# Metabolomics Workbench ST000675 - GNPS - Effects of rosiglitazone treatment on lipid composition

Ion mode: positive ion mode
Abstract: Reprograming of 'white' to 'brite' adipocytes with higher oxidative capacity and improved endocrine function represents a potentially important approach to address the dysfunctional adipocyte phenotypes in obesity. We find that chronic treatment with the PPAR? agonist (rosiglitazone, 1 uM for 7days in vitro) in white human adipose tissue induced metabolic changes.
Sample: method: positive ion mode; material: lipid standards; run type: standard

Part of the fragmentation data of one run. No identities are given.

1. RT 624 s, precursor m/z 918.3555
612.885 25
613.890 100
614.898 24
918.348 78

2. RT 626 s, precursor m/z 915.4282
609.869 11
610.875 94
611.881 100
612.887 67
613.894 27
614.897 4

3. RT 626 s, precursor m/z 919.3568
612.883 4
613.893 48
614.896 79
615.902 6
919.354 100

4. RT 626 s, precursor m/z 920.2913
613.894 36
614.897 87
615.900 100
616.903 4

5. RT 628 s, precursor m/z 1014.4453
114.094 25
115.092 25
116.144 57
117.100 19
613.883 58
613.903 97
913.242 36
1014.456 100

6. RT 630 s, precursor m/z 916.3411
610.874 4
611.880 42
612.886 38
613.893 14
614.898 2
916.342 100

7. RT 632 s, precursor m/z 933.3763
611.882 1
612.887 16
613.895 9
627.907 3
628.915 34
629.922 17
630.922 1
933.376 100

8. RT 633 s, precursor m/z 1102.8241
281.055 17
355.070 23
371.100 23
373.101 13
429.086 13
907.515 17
1007.611 24
1021.619 31
1067.690 15
1102.812 100

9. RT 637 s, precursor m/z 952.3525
613.894 16
614.899 41
615.901 44
645.949 27
646.953 77
647.956 100
648.956 5

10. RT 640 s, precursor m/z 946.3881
609.867 5
610.869 6
611.883 6
612.888 3
641.923 18
642.928 16
643.935 14
644.946 8
645.958 3
946.389 100

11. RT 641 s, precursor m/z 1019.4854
88.114 10
941.458 3
959.378 2
1019.484 100

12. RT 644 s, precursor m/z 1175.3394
281.051 6
341.014 7
355.071 22
356.076 5
371.103 23
429.091 16
430.088 6
445.123 12
446.124 5
1175.334 100
